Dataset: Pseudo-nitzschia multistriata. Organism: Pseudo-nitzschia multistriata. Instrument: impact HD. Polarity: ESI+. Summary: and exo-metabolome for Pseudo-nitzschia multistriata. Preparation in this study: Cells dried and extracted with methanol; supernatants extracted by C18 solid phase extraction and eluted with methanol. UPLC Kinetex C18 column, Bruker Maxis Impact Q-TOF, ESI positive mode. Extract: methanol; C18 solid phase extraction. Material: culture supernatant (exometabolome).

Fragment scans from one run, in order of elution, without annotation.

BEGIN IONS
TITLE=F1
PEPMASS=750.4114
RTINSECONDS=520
88.0679 39
123.0029 6
153.0167 3
167.0395 5
175.0112 3
193.0639 3
197.0537 5
209.0509 3
223.0720 3
253.0844 4
271.1004 4
295.1405 3
317.1103 3
319.1727 3
323.1241 3
337.1492 5
349.1053 3
369.1820 6
371.1643 3
377.2145 3
381.1675 4
401.1682 3
417.1946 3
425.1667 3
427.2448 4
437.1949 3
519.2689 3
693.3503 4
709.3810 100
710.3864 41
711.3860 52
712.3853 20
748.5561 3
750.4158 9
END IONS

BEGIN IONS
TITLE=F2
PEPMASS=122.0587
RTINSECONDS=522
76.9924 4
79.0076 14
80.0034 4
81.0231 2
92.0048 5
93.0093 2
95.0067 5
105.0053 4
106.0244 24
107.0316 34
108.0343 4
120.0435 14
122.0584 100
END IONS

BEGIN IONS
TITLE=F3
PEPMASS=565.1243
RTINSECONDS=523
107.9283 1
123.0063 1
177.0623 1
197.0608 1
223.0330 1
257.9731 1
258.9805 1
277.1263 1
279.0990 1
318.9014 1
331.9171 1
355.9108 1
422.9470 1
423.9485 1
436.9617 9
437.9687 4
450.9836 1
451.9846 1
469.9642 1
503.2517 1
529.8816 1
548.9092 1
561.9190 1
562.3685 1
563.1080 2
563.3503 1
563.3900 1
565.1249 100
END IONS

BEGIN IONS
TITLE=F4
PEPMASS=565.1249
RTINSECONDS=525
90.9324 3
104.9512 51
123.0038 6
166.9773 6
172.9492 21
175.0021 4
186.9669 76
209.0523 2
220.0452 2
231.0382 2
235.1037 2
240.9481 5
244.9256 5
251.0702 3
254.9624 36
257.9752 2
268.9804 43
269.9838 2
295.0992 2
315.1710 3
330.9901 2
339.1886 2
422.9468 2
436.9673 5
437.9647 3
438.9633 2
481.2492 2
523.0695 3
562.3860 2
562.5619 3
563.1080 2
563.3135 4
563.3895 3
563.5682 4
565.1232 100
END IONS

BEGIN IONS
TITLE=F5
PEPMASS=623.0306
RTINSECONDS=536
104.9519 4
186.9689 4
254.9628 8
289.9252 4
290.9164 4
331.9401 11
351.9485 6
352.9310 4
353.9453 5
354.9286 4
373.9519 4
393.9610 20
413.9692 12
415.9675 9
455.9828 18
457.9806 3
475.9874 24
477.9848 36
478.9851 5
540.0033 92
541.0041 9
558.0145 30
623.0322 100
END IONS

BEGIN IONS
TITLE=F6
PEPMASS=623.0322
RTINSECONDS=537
287.9308 5
289.9259 6
331.9412 9
351.9467 7
353.9412 4
391.9637 4
393.9605 20
411.9778 5
413.9706 10
415.9601 9
455.9792 14
457.9766 5
475.9863 19
477.9846 35
540.0018 86
541.0072 10
558.0130 32
559.0191 6
623.0317 100
END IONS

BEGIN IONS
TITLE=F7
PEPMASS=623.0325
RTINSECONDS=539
287.9293 5
289.9254 4
331.9409 10
351.9492 5
373.9527 5
393.9591 20
413.9682 14
415.9624 11
455.9809 16
457.9769 5
475.9886 17
477.9831 34
540.0037 93
541.0053 10
558.0116 29
623.0324 100
END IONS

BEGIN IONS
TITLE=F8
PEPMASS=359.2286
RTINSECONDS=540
87.9784 11
186.9755 6
209.8700 8
227.8812 6
239.8678 6
240.8632 5
241.8932 6
242.8924 5
244.8877 8
246.8897 5
250.8782 8
258.8775 9
259.8763 14
274.8890 8
277.8899 8
294.8908 5
312.8987 8
314.8932 10
318.9185 6
338.8922 5
357.2568 6
359.2300 100
END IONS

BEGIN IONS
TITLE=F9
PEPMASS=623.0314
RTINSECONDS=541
125.9548 4
289.9236 5
290.9105 4
331.9405 13
349.9484 4
351.9467 9
353.9458 5
373.9520 5
393.9612 19
413.9668 10
415.9645 14
455.9806 17
457.9750 6
475.9890 23
477.9836 34
478.9837 5
540.0038 100
541.0063 11
558.0126 33
559.0175 4
623.0312 100
END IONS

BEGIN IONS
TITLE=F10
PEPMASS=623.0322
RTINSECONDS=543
269.9175 5
287.9313 5
289.9267 5
329.9437 4
331.9393 9
333.9370 4
351.9458 6
353.9417 5
373.9521 4
393.9590 18
413.9681 14
415.9637 14
455.9807 17
457.9753 6
475.9875 21
477.9845 37
478.9847 5
540.0038 95
541.0039 10
558.0145 30
623.0322 100
END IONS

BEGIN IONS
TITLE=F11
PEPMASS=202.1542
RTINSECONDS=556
71.8827 9
84.0360 8
85.0217 9
98.9337 100
101.9096 8
102.0493 54
113.9228 11
114.9193 19
116.9483 39
117.0334 7
118.9290 59
119.9328 7
121.9256 18
128.9152 14
130.9302 13
131.9360 16
132.9315 28
134.9265 8
134.9604 65
135.9250 12
136.9440 7
140.9213 9
146.9306 13
148.9435 59
149.9501 11
150.9411 8
152.9752 33
154.9307 8
158.9383 19
163.0036 7
170.9496 8
172.9461 8
174.9597 13
176.9512 54
194.9640 28
202.1575 17
END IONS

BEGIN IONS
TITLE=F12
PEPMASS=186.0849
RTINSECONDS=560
60.9358 12
78.9494 5
82.0191 26
84.9142 8
96.9653 20
98.9339 5
98.9628 6
100.0338 8
100.9732 4
101.9080 13
102.9550 6
103.9149 4
116.9342 7
117.9402 6
119.9869 5
120.9688 16
122.9665 16
129.0352 4
131.9399 5
132.9638 10
134.9625 4
137.0015 6
137.9348 7
138.0556 4
138.9834 34
139.9537 4
139.9964 6
140.9800 89
145.9860 20
152.9743 7
158.0901 4
158.9913 12
162.9871 16
163.9991 36
181.0000 19
186.0849 100
END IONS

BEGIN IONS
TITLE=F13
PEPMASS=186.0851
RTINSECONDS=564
60.9355 6
78.9515 5
81.0255 3
82.0194 10
83.0037 5
94.0223 4
96.9638 12
98.9614 13
100.0349 4
100.9749 8
102.9555 4
104.9504 7
116.9327 12
118.9895 7
119.0128 4
120.9696 19
122.9676 12
125.9976 4
129.0344 3
131.9389 6
132.9659 5
134.9624 3
137.0016 10
138.0577 3
138.9837 67
139.9922 3
140.9797 48
141.9855 3
144.9740 5
145.9870 7
158.9925 4
162.0034 8
162.9870 13
164.0000 26
181.0000 22
186.0851 100
END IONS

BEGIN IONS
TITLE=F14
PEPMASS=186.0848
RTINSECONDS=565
60.9361 4
72.8911 2
78.9499 5
82.0201 17
83.0052 4
90.9452 2
96.9665 9
98.9612 6
100.0323 5
100.9770 2
101.9086 4
102.9560 5
104.9531 3
110.0596 2
112.0347 4
116.9323 8
120.9701 19
122.0585 2
122.9639 4
131.9393 3
132.9367 2
132.9628 4
137.0017 5
138.9844 36
139.9958 2
140.9794 32
142.0414 2
143.9897 2
144.9746 7
145.9852 3
158.9926 5
162.9877 14
163.9981 17
181.0006 24
183.0085 2
186.0852 100
END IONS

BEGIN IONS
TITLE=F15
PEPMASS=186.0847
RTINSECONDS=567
60.9353 6
72.8890 4
80.9490 3
82.0196 23
83.0049 7
85.0180 3
94.0231 4
96.9653 12
98.9612 3
100.0321 3
100.9744 3
102.9561 4
110.0557 2
113.9265 4
116.9323 6
118.9303 2
118.9898 8
120.9698 18
122.9670 6
130.9674 3
131.9421 2
136.9993 4
138.0563 4
138.9836 64
139.9946 3
140.1070 2
140.9793 36
144.9734 5
145.9858 11
146.9415 4
158.9932 9
162.0037 6
162.9865 25
163.9996 17
181.0013 29
186.0845 100
END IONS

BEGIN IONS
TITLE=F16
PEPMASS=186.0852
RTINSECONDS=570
66.9915 3
78.9502 2
82.0192 21
83.0042 8
86.0144 5
90.9050 3
96.9662 17
98.9307 4
98.9619 4
100.0352 7
100.9757 11
102.9088 3
102.9564 7
104.9521 7
105.0330 2
116.9354 6
117.0308 5
118.9887 5
120.9698 30
122.9682 9
130.9680 3
131.9382 3
137.0031 13
138.0570 5
138.9832 78
139.9906 5
140.9803 31
144.9739 8
145.9822 4
158.9926 4
162.0056 4
162.9864 20
163.9985 22
165.0055 3
181.0002 36
186.0857 100
END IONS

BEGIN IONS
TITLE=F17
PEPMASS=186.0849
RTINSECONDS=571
60.9358 3
78.9509 6
82.0195 22
83.0039 4
93.0266 3
94.0215 3
96.9651 7
98.9643 2
100.0333 3
100.9757 6
102.9566 3
112.9874 2
113.9243 2
116.9322 5
118.9897 8
120.0483 2
120.9703 26
122.9657 6
131.9379 4
137.0038 5
138.0579 3
138.9833 56
139.9898 3
140.9800 25
144.9753 7
145.9870 4
147.9258 2
158.9934 4
161.0047 2
162.0018 6
162.9870 26
163.9993 10
168.0755 2
174.9520 2
181.0006 28
186.0850 100
END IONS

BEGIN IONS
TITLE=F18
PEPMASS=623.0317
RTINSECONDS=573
287.9315 4
289.9257 6
331.9401 10
351.9499 7
353.9421 5
393.9604 19
395.9578 4
413.9688 13
415.9643 10
455.9813 15
457.9771 4
475.9886 18
477.9843 32
478.9843 4
540.0029 89
541.0044 9
558.0151 28
623.0319 100
END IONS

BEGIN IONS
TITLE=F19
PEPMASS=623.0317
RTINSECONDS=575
287.9300 4
289.9262 6
331.9399 10
351.9471 7
353.9437 4
373.9536 4
393.9604 20
395.9566 4
413.9685 14
415.9643 13
455.9805 17
457.9769 5
475.9880 21
477.9840 34
478.9816 4
540.0029 98
541.0050 10
558.0146 33
559.0202 4
623.0315 100
END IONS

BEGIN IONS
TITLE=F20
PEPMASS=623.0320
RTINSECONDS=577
289.9267 5
290.9112 4
331.9402 9
351.9478 7
353.9437 5
393.9606 15
413.9681 11
415.9632 12
455.9806 13
475.9871 18
477.9839 28
540.0028 83
541.0061 10
558.0140 26
623.0314 100
END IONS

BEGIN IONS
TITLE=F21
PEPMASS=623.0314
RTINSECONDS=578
269.9184 4
289.9265 6
331.9406 9
333.9348 4
351.9481 7
353.9443 4
373.9527 4
393.9611 22
413.9674 13
415.9641 14
455.9807 18
457.9777 6
475.9879 22
477.9838 36
540.0034 100
541.0048 11
558.0145 32
559.0155 4
623.0320 100
END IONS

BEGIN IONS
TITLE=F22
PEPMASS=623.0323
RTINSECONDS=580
287.9294 4
289.9268 5
290.9108 4
331.9402 11
333.9337 4
351.9468 7
353.9446 5
373.9532 4
393.9615 21
413.9679 13
415.9633 13
455.9803 14
457.9768 5
475.9875 20
477.9835 35
540.0025 90
541.0059 10
558.0136 32
559.0168 4
623.0315 100
END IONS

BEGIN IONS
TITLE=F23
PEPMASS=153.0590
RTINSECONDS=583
67.8857 8
70.9086 11
72.8897 100
79.0067 5
81.0230 6
88.9240 6
90.9043 49
91.0095 11
95.0061 5
100.9017 7
101.8963 6
106.0239 13
108.9180 42
108.9723 6
126.9315 8
127.9355 6
131.9400 26
132.9229 20
137.9277 7
148.9416 11
149.9529 7
150.9354 40
END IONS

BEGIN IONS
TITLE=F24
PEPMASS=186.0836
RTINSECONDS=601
66.9909 2
81.0217 4
82.0196 15
83.0024 4
86.0140 2
90.9025 3
91.0085 3
94.0221 2
96.9642 5
100.0331 2
100.9774 2
102.9561 3
105.0263 2
111.0024 3
114.9253 2
116.9334 5
117.9394 3
118.9909 2
119.9252 2
120.0434 3
120.9693 8
125.9973 3
126.9297 3
131.9384 3
132.9370 2
136.9176 2
136.9458 2
137.0042 8
138.0551 5
138.9825 26
140.9799 7
144.0121 2
144.9733 6
162.9854 5
180.9974 6
186.0833 100
END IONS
